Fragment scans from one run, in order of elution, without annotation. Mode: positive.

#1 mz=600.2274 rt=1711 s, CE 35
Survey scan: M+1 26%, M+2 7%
peak_mz <- c(235.1634, 298.1736, 351.9755, 419.0795, 435.3617, 476.2098, 481.1367, 519.2254, 538.6519, 581.2198)
rel_int <- c(56, 100, 52, 48, 67, 50, 77, 48, 50, 79)

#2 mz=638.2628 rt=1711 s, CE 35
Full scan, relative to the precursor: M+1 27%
peak_mz <- c(293.0854, 321.0426, 338.8572, 472.7268, 479.7342, 520.2614, 562.2478, 615.4476, 620.2499, 626.9540)
rel_int <- c(31, 98, 79, 100, 30, 32, 36, 40, 44, 59)

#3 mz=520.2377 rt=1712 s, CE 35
peak_mz <- c(166.0293, 298.1373, 391.4756, 484.0715, 497.5678, 502.1522)
rel_int <- c(100, 9, 5, 3, 3, 12)

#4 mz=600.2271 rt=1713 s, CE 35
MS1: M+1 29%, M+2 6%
peak_mz <- c(298.1483, 365.1239, 422.7318, 479.2589, 484.2761, 566.2075, 569.8040, 581.2270, 582.3310, 584.5934)
rel_int <- c(42, 33, 31, 22, 42, 26, 38, 22, 100, 49)

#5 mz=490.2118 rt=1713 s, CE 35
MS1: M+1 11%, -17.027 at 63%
peak_mz <- c(166.0604, 310.7570, 320.9309, 339.0142, 343.2352, 360.9882, 468.1648, 472.3004, 473.0673, 481.5530)
rel_int <- c(8, 11, 18, 50, 53, 26, 9, 53, 100, 12)

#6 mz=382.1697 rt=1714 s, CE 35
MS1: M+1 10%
peak_mz <- c(202.0721, 220.1014, 363.1853, 364.1541)
rel_int <- c(3, 100, 4, 3)

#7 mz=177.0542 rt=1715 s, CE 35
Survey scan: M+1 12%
peak_mz <- c(144.9699)
rel_int <- c(100)

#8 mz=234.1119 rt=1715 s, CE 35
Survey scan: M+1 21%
peak_mz <- c(176.0127, 177.0191)
rel_int <- c(3, 100)

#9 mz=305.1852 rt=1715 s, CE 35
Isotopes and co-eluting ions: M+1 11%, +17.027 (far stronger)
peak_mz <- c(155.1153, 177.0733, 234.0816)
rel_int <- c(4, 3, 100)

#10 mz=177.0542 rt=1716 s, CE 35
peak_mz <- c(144.9528)
rel_int <- c(100)

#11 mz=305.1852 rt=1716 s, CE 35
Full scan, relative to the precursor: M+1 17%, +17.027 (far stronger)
peak_mz <- c(155.0809, 234.1538)
rel_int <- c(4, 100)

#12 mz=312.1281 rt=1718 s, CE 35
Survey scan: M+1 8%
peak_mz <- c(231.0149, 248.9597, 259.1602, 276.8805)
rel_int <- c(24, 9, 5, 100)

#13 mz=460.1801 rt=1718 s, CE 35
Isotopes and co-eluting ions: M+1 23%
peak_mz <- c(166.0026, 442.2309)
rel_int <- c(100, 3)

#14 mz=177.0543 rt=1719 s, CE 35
peak_mz <- c(144.9201)
rel_int <- c(100)

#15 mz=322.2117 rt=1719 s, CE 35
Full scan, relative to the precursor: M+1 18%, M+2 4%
peak_mz <- c(234.0929, 248.0991, 251.1960, 305.2089)
rel_int <- c(46, 3, 39, 100)

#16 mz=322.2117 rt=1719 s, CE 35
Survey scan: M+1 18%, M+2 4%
peak_mz <- c(177.0462, 234.1467, 235.1577, 248.1803, 251.1562, 252.1263, 305.2302, 306.2175)
rel_int <- c(4, 46, 16, 4, 36, 13, 100, 43)

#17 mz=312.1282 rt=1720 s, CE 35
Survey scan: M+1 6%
peak_mz <- c(230.9183, 249.0157, 259.0763, 276.9039)
rel_int <- c(24, 9, 5, 100)

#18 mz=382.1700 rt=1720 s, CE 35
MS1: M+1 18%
peak_mz <- c(202.0990, 220.0704, 363.1638, 364.2493)
rel_int <- c(3, 100, 4, 3)

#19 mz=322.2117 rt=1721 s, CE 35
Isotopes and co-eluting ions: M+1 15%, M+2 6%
peak_mz <- c(177.1357, 234.1341, 248.2041, 251.1873, 305.2207)
rel_int <- c(4, 45, 6, 32, 100)

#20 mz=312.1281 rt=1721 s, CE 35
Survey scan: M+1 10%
peak_mz <- c(104.9584, 230.9984, 248.9876, 259.1480, 276.8983)
rel_int <- c(3, 24, 10, 6, 100)

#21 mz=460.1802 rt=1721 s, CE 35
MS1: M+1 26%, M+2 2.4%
peak_mz <- c(166.0121)
rel_int <- c(100)

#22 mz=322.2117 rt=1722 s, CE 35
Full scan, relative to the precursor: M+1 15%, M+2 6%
peak_mz <- c(155.0875, 177.0482, 234.1693, 235.1692, 248.1962, 251.1633, 252.2705, 305.2318, 306.2524)
rel_int <- c(4, 6, 42, 13, 12, 29, 9, 100, 37)

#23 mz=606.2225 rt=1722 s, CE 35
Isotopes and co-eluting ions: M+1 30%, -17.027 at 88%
peak_mz <- c(357.1555, 393.1595, 410.8596, 460.2964, 473.3074, 474.2894, 526.7325, 571.2144, 577.4749, 591.4197)
rel_int <- c(16, 42, 92, 16, 100, 19, 20, 17, 15, 15)

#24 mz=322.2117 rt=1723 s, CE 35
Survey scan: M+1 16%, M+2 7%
peak_mz <- c(155.1386, 177.0007, 234.1100, 248.1476, 251.1014, 304.3608, 305.2515)
rel_int <- c(5, 5, 43, 13, 28, 8, 100)

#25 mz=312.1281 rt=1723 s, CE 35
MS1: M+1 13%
peak_mz <- c(230.9843, 249.0738, 259.1395, 276.9349)
rel_int <- c(24, 9, 5, 100)

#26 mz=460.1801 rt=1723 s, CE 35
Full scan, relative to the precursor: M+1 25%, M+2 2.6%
peak_mz <- c(166.0124)
rel_int <- c(100)

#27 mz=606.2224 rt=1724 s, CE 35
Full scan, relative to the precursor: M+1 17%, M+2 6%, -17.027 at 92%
peak_mz <- c(349.2825, 393.0942, 403.3978, 410.8741, 415.3372, 465.2237, 473.3443, 474.2114, 477.4141, 588.4047)
rel_int <- c(17, 54, 29, 100, 15, 23, 92, 26, 31, 51)

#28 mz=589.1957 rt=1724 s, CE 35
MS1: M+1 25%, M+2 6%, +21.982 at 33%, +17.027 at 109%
peak_mz <- c(247.2895, 258.8904, 328.9154, 346.7979, 442.3266, 460.4233, 543.0152, 553.1682, 570.7912, 571.4689)
rel_int <- c(43, 42, 39, 45, 43, 46, 53, 50, 87, 100)

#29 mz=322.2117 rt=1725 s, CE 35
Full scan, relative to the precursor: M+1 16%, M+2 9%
peak_mz <- c(155.0624, 177.0818, 234.0980, 248.2445, 251.2296, 265.2840, 305.1697)
rel_int <- c(7, 9, 37, 17, 21, 4, 100)

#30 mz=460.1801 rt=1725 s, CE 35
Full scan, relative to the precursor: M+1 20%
peak_mz <- c(166.0838)
rel_int <- c(100)

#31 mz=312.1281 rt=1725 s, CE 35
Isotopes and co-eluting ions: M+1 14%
peak_mz <- c(230.9711, 248.9928, 259.0639, 276.8888)
rel_int <- c(25, 9, 6, 100)

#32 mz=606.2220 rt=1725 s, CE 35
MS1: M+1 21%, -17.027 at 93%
peak_mz <- c(401.3012, 402.3943, 410.8458, 444.2722, 444.9836, 459.4734, 473.1957, 550.0783, 552.1406, 588.2753)
rel_int <- c(15, 25, 86, 15, 21, 13, 100, 13, 14, 17)

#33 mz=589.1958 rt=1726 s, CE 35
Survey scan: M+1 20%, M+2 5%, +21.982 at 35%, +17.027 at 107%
peak_mz <- c(245.0680, 246.0836, 427.3732, 473.3212, 492.4406, 506.7469, 566.6186, 570.1356, 571.2956, 577.8294)
rel_int <- c(66, 35, 44, 54, 32, 40, 36, 70, 100, 70)

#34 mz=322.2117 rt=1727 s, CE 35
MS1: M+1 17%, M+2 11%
peak_mz <- c(155.1350, 177.1200, 234.1261, 248.2540, 251.1384, 265.1773, 305.2482)
rel_int <- c(8, 12, 42, 25, 19, 6, 100)

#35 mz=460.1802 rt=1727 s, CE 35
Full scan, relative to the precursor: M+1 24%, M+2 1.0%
peak_mz <- c(166.0116)
rel_int <- c(100)

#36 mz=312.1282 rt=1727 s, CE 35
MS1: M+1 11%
peak_mz <- c(231.0360, 248.9821, 259.0589, 276.8862)
rel_int <- c(24, 9, 6, 100)

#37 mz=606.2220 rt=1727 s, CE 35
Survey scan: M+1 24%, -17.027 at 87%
peak_mz <- c(312.1485, 313.3359, 394.2841, 410.9139, 458.2051, 473.3210, 474.1297, 477.0284, 587.3525, 588.2655)
rel_int <- c(90, 21, 34, 41, 22, 100, 36, 24, 52, 39)

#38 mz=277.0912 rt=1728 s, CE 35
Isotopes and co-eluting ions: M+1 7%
peak_mz <- c(127.0937, 176.9953, 190.9005, 204.8983, 230.9646, 235.1822, 236.0717, 241.0227, 248.9268, 259.2265)
rel_int <- c(21, 9, 6, 8, 100, 95, 6, 9, 15, 61)

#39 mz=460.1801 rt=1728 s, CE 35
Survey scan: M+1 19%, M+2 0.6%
peak_mz <- c(166.0309)
rel_int <- c(100)

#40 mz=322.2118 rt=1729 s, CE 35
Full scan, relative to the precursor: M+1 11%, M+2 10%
peak_mz <- c(155.1486, 177.0401, 234.1056, 248.1656, 251.2322, 265.2672, 304.2521, 305.2530)
rel_int <- c(8, 12, 41, 28, 16, 6, 9, 100)

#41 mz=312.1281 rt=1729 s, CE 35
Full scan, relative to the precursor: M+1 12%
peak_mz <- c(105.0049, 230.9386, 249.0925, 259.1155, 276.8979)
rel_int <- c(3, 24, 8, 6, 100)

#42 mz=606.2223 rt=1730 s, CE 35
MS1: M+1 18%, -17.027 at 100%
peak_mz <- c(312.1559, 410.7136, 458.2745, 459.4262, 473.3150, 474.2781, 569.8035, 570.8809, 587.6473, 588.3994)
rel_int <- c(70, 20, 24, 17, 100, 80, 23, 17, 18, 33)

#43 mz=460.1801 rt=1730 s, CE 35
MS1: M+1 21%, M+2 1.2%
peak_mz <- c(166.0365)
rel_int <- c(100)

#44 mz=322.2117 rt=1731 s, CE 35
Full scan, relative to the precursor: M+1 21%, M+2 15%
peak_mz <- c(155.1041, 176.9874, 234.1451, 248.2449, 251.1838, 265.1159, 304.3481, 305.2411)
rel_int <- c(10, 10, 43, 26, 18, 6, 12, 100)

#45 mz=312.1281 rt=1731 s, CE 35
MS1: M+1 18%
peak_mz <- c(105.0009, 230.9673, 248.8491, 259.1083, 276.9006)
rel_int <- c(3, 24, 11, 5, 100)

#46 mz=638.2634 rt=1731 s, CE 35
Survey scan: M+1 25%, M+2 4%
peak_mz <- c(293.1119, 302.9246, 320.3622, 320.9857, 339.0739, 472.2523, 473.0667, 491.1927, 504.1482, 619.9021)
rel_int <- c(72, 21, 59, 100, 68, 36, 73, 16, 19, 34)

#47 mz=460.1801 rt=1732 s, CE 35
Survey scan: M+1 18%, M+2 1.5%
peak_mz <- c(166.0924)
rel_int <- c(100)

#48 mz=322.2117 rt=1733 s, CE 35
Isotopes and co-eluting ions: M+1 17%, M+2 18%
peak_mz <- c(146.1853, 155.1411, 177.0141, 234.1213, 248.1644, 251.1211, 265.1423, 305.2457)
rel_int <- c(4, 9, 12, 42, 25, 19, 6, 100)

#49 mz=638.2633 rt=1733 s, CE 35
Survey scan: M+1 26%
peak_mz <- c(293.1523, 296.8365, 320.8065, 338.9203, 462.2092, 472.3723, 473.0223, 504.2950, 619.5047, 620.2303)
rel_int <- c(43, 20, 100, 69, 18, 16, 48, 25, 22, 14)

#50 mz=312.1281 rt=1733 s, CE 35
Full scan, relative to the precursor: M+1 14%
peak_mz <- c(230.9955, 248.9686, 259.0252, 276.9141)
rel_int <- c(24, 9, 6, 100)

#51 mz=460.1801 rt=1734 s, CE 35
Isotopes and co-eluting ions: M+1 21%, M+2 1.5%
peak_mz <- c(166.0091)
rel_int <- c(100)

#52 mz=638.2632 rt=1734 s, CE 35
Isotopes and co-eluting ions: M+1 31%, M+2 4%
peak_mz <- c(293.2194, 296.8062, 320.3498, 321.0212, 338.9066, 454.3813, 472.7347, 504.2180, 619.2651, 626.8641)
rel_int <- c(19, 16, 33, 100, 56, 15, 80, 21, 20, 18)

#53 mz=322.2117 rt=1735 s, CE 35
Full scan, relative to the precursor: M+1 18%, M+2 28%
peak_mz <- c(155.1235, 177.1012, 234.1181, 248.2183, 251.1276, 265.2656, 304.2646, 305.2565)
rel_int <- c(7, 10, 39, 22, 21, 6, 9, 100)

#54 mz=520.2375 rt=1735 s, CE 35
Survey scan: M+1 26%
peak_mz <- c(166.0984, 298.1770, 501.3322, 502.3251)
rel_int <- c(100, 4, 6, 5)

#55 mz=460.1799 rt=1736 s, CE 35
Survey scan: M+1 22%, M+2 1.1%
peak_mz <- c(166.0163)
rel_int <- c(100)

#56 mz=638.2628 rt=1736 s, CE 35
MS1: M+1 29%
peak_mz <- c(293.1152, 302.9494, 320.6931, 338.9960, 472.0357, 472.6516, 473.2580, 504.3818, 612.3906, 620.2696)
rel_int <- c(34, 21, 100, 71, 47, 40, 18, 15, 15, 31)

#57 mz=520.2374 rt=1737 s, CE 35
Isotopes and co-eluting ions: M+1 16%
peak_mz <- c(166.1293, 298.0569, 355.3385, 388.0667, 474.3701, 501.5411, 502.4351)
rel_int <- c(100, 6, 4, 4, 3, 4, 3)

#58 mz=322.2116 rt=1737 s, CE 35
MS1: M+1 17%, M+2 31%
peak_mz <- c(155.0945, 177.0031, 234.0965, 248.1419, 251.1219, 265.1684, 305.2552)
rel_int <- c(7, 10, 42, 21, 24, 4, 100)

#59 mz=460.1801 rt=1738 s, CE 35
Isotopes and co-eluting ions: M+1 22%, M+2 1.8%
peak_mz <- c(166.0531)
rel_int <- c(100)

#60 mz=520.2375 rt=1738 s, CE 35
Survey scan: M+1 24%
peak_mz <- c(166.0737, 167.0990, 298.1370, 355.1426, 501.3207, 502.3589)
rel_int <- c(100, 4, 5, 6, 4, 5)

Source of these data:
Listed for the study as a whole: Petroselinum crispum, blank sample
Instrument: LTQ-FT (Thermo Fisher Scientific)
Sample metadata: cultivar: Paramount; treatment: cultivation shelf grown, 34S labeled; tissue: root
Project: LC-MS analysis of parsley
Accession: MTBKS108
